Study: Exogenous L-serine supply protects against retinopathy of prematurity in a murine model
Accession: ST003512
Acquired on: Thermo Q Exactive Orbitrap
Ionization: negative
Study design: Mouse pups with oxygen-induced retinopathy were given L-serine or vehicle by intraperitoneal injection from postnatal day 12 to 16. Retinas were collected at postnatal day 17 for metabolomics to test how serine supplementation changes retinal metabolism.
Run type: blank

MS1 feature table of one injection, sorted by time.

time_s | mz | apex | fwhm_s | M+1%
1025 | 563.110 | 7.7e3 | 29 | -
1025 | 164.034 | 7.1e3 | 147 | -
1025 | 163.023 | 5.4e3 | 25 | -
1026 | 175.023 | 8.1e3 | 53 | -
1026 | 321.100 | 6.5e3 | 16 | -
1027 | 208.933 | 3.1e4 | 93 | -
1027 | 154.980 | 1.2e4 | 22 | -
1027 | 205.071 | 7.1e3 | 38 | -
1029 | 147.028 | 1.3e4 | 35 | -
1029 | 286.911 | 1.1e4 | 93 | -
1029 | 372.865 | 6.3e3 | 29 | -
1030 | 136.935 | 2.1e4 | 67 | -
1030 | 238.824 | 7.4e3 | 12 | -
1033 | 317.873 | 2.6e4 | 14 | -
1034 | 135.028 | 2.3e4 | 501 | -
1034 | 216.921 | 8.0e3 | 22 | -
1036 | 339.855 | 7.8e3 | 12 | -
1037 | 172.915 | 3.1e4 | 11 | -
1037 | 154.912 | 1.3e4 | 17 | -
1037 | 274.905 | 6.6e3 | 122 | -
1038 | 121.039 | 8.7e3 | 15 | -
1040 | 145.051 | 3.8e4 | 26 | -
1040 | 172.999 | 2.4e4 | 10 | -
1040 | 157.051 | 2.0e4 | 19 | -
1040 | 171.066 | 1.5e4 | 19 | -
1040 | 134.035 | 1.5e4 | 21 | -
1040 | 90.009 | 1.4e4 | 19 | -
1040 | 175.061 | 1.3e4 | 10 | -
1040 | 149.046 | 9.6e3 | 10 | -
1040 | 160.050 | 8.2e3 | 34 | -
1040 | 133.039 | 7.9e3 | 21 | -
1040 | 188.057 | 7.5e3 | 11 | -
1040 | 116.024 | 7.2e3 | 15 | -
1040 | 213.088 | 7.0e3 | 28 | -
1040 | 146.035 | 6.7e3 | 19 | -
1040 | 158.046 | 6.4e3 | 15 | -
1040 | 161.045 | 6.2e3 | 23 | -
1040 | 144.055 | 5.4e3 | 67 | -
1042 | 81.045 | 1.8e4 | 127 | -
1042 | 74.993 | 1.3e4 | 25 | -
1042 | 173.961 | 7.2e3 | 47 | -
1044 | 118.993 | 1.4e4 | 7 | -
1044 | 159.066 | 1.3e4 | 30 | -
1044 | 82.040 | 1.2e4 | 14 | -
1044 | 95.024 | 1.0e4 | 11 | -
1044 | 189.077 | 8.4e3 | 18 | -
1045 | 210.077 | 5.4e3 | 22 | -
1048 | 78.363 | 6.6e3 | 37 | -
1049 | 256.895 | 8.7e3 | 98 | -
1051 | 84.459 | 6.8e3 | 33 | -
1052 | 119.040 | 1.4e4 | 16 | -
1052 | 196.903 | 7.8e3 | 23 | -
1052 | 84.459 | 7.6e3 | 33 | -
1052 | 99.019 | 5.4e3 | 16 | -
1054 | 198.077 | 8.8e3 | 25 | -
1054 | 149.045 | 7.5e3 | 16 | -
1054 | 221.820 | 5.9e3 | 62 | -
1054 | 214.072 | 5.7e3 | 40 | -
1055 | 172.915 | 3.1e4 | 26 | -
1055 | 118.992 | 1.4e4 | 17 | -
1056 | 133.990 | 1.8e4 | 216 | -
1056 | 121.020 | 6.6e3 | 15 | -
1059 | 74.992 | 1.6e4 | 21 | -
1059 | 126.030 | 8.2e3 | 69 | -
1059 | 258.957 | 6.8e3 | 49 | -
1059 | 109.990 | 5.4e3 | 30 | -
1060 | 334.872 | 5.5e3 | 115 | -
1062 | 120.019 | 3.5e4 | 414 | -
1062 | 133.051 | 1.7e4 | 33 | -
1062 | 196.928 | 9.7e3 | 69 | -
1062 | 175.061 | 8.2e3 | 23 | -
1062 | 116.024 | 7.6e3 | 23 | -
1062 | 89.013 | 6.6e3 | 19 | -
1063 | 283.030 | 7.5e3 | 36 | -
1066 | 335.937 | 5.8e3 | 161 | -
1067 | 175.061 | 6.2e3 | 12 | -
1067 | 149.045 | 5.7e3 | 8 | -
1069 | 235.952 | 2.2e4 | 273 | -
1069 | 236.920 | 6.4e3 | 106 | -
1069 | 121.020 | 6.0e3 | 7 | -
1071 | 167.986 | 5.7e3 | 116 | -
1073 | 172.999 | 2.5e4 | 10 | -
1073 | 154.912 | 1.4e4 | 32 | -
1073 | 154.982 | 1.4e4 | 15 | -
1074 | 175.960 | 6.0e3 | 183 | -
1074 | 230.903 | 5.9e3 | 118 | -
1074 | 221.821 | 5.7e3 | 15 | -
1076 | 316.927 | 7.0e3 | 62 | -
1076 | 313.174 | 5.7e3 | 8 | -
1078 | 133.039 | 5.8e3 | 34 | -
1080 | 176.928 | 1.8e4 | 102 | -
1080 | 111.019 | 6.8e3 | 44 | -
1080 | 149.045 | 6.1e3 | 18 | -
1081 | 118.992 | 1.5e4 | 22 | -
1081 | 76.957 | 1.3e4 | 32 | -
1081 | 163.024 | 5.5e3 | 85 | -
1082 | 84.460 | 6.3e3 | 29 | -
1084 | 172.997 | 2.8e4 | 29 | -
1084 | 154.981 | 1.6e4 | 29 | -
1084 | 119.039 | 1.5e4 | 23 | -
1084 | 76.981 | 1.3e4 | 28 | -
1084 | 216.921 | 1.1e4 | 51 | -
1085 | 370.868 | 3.0e4 | 213 | -
1085 | 198.990 | 2.3e4 | 262 | -
1085 | 212.937 | 7.9e3 | 131 | -
1087 | 245.960 | 5.9e3 | 32 | -
1087 | 69.898 | 5.3e3 | 50 | -
1088 | 136.935 | 1.7e4 | 7 | -
1088 | 74.993 | 1.4e4 | 26 | -
1091 | 196.051 | 1.2e4 | 8 | -
1091 | 162.077 | 5.9e3 | 19 | -
1091 | 118.917 | 5.5e3 | 56 | -
1092 | 164.010 | 2.1e4 | 11 | -
1092 | 250.980 | 6.4e3 | 110 | -
1092 | 78.364 | 5.8e3 | 32 | -
1093 | 142.015 | 1.8e4 | 10 | -
1093 | 120.020 | 1.7e4 | 10 | -
1093 | 121.020 | 6.1e3 | 26 | -
1093 | 157.942 | 5.4e3 | 55 | -
1095 | 136.935 | 1.8e4 | 16 | -
1100 | 88.465 | 6.0e3 | 85 | -
1102 | 175.061 | 9.9e3 | 7 | -
1102 | 138.066 | 8.8e3 | 18 | -
1102 | 161.045 | 6.2e3 | 23 | -
1103 | 154.911 | 1.6e4 | 14 | -
1103 | 118.992 | 1.5e4 | 14 | -
1103 | 76.956 | 1.3e4 | 25 | -
1103 | 172.061 | 9.3e3 | 41 | -
1103 | 147.028 | 7.7e3 | 77 | -
1103 | 84.462 | 6.9e3 | 62 | -
1103 | 294.895 | 6.4e3 | 150 | -
1104 | 186.077 | 1.7e4 | 47 | -
1104 | 171.066 | 1.6e4 | 22 | -
1104 | 74.992 | 1.4e4 | 14 | -
1104 | 149.046 | 9.4e3 | 8 | -
1104 | 354.865 | 5.9e3 | 72 | -
1106 | 120.019 | 2.6e4 | 8 | -
1106 | 175.061 | 1.1e4 | 11 | -
1106 | 160.050 | 8.5e3 | 18 | -
1106 | 78.363 | 7.7e3 | 23 | -
1106 | 235.920 | 7.6e3 | 51 | -
1106 | 99.019 | 5.4e3 | 29 | -
1107 | 228.914 | 2.8e4 | 189 | -
1109 | 152.970 | 1.0e4 | 215 | -
1109 | 216.920 | 9.4e3 | 11 | -
1109 | 305.926 | 7.1e3 | 37 | -
1109 | 295.887 | 5.8e3 | 56 | -
1110 | 118.992 | 1.4e4 | 19 | -
1110 | 123.055 | 1.2e4 | 72 | -
1110 | 188.056 | 5.6e3 | 50 | -
1110 | 111.055 | 5.5e3 | 141 | -
1111 | 136.050 | 2.0e4 | 44 | -
1111 | 110.035 | 1.6e4 | 153 | -
1111 | 332.883 | 9.6e3 | 73 | -
1111 | 189.077 | 9.1e3 | 30 | -
1111 | 149.046 | 8.2e3 | 14 | -
1111 | 177.077 | 8.2e3 | 30 | -
1113 | 131.035 | 3.8e4 | 30 | -
1113 | 145.051 | 3.3e4 | 80 | -
1113 | 163.061 | 3.0e4 | 81 | -
1113 | 121.051 | 2.6e4 | 44 | -
1113 | 130.040 | 2.1e4 | 30 | -
1113 | 134.035 | 1.9e4 | 41 | -
1113 | 118.040 | 1.9e4 | 37 | -
1113 | 120.055 | 1.7e4 | 74 | -
1113 | 136.935 | 1.7e4 | 8 | -
1113 | 202.072 | 1.1e4 | 41 | -
1113 | 95.024 | 1.1e4 | 80 | -
1113 | 162.066 | 1.1e4 | 49 | -
1113 | 121.039 | 1.1e4 | 11 | -
1113 | 119.024 | 9.3e3 | 19 | -
1113 | 175.061 | 9.2e3 | 23 | -
1113 | 144.055 | 8.9e3 | 38 | -
1113 | 133.039 | 7.6e3 | 29 | -
1113 | 174.066 | 7.3e3 | 18 | -
1113 | 228.088 | 6.2e3 | 25 | -
1113 | 184.061 | 6.1e3 | 51 | -
1113 | 135.055 | 5.7e3 | 25 | -
1115 | 91.029 | 2.9e4 | 52 | -
1115 | 90.009 | 1.9e4 | 19 | -
1115 | 159.066 | 1.5e4 | 41 | -
1115 | 274.880 | 1.1e4 | 165 | -
1115 | 76.957 | 1.0e4 | 8 | -
1115 | 187.061 | 9.7e3 | 23 | -
1115 | 196.935 | 7.6e3 | 11 | -
1115 | 146.035 | 6.6e3 | 32 | -
1115 | 214.072 | 6.0e3 | 22 | -
1117 | 172.916 | 3.4e4 | 27 | -
1117 | 334.937 | 2.3e4 | 211 | -
1117 | 196.943 | 5.7e3 | 39 | -
1118 | 293.890 | 3.7e4 | 211 | -
1118 | 134.959 | 8.5e3 | 110 | -
1118 | 146.071 | 7.1e3 | 76 | -
1118 | 221.822 | 6.2e3 | 22 | -
1118 | 341.108 | 5.9e3 | 22 | -
1120 | 92.024 | 2.2e4 | 79 | -
1120 | 214.913 | 7.1e3 | 14 | -
1120 | 88.465 | 6.7e3 | 21 | -
1120 | 97.039 | 6.5e3 | 72 | -
1120 | 173.046 | 6.4e3 | 26 | -
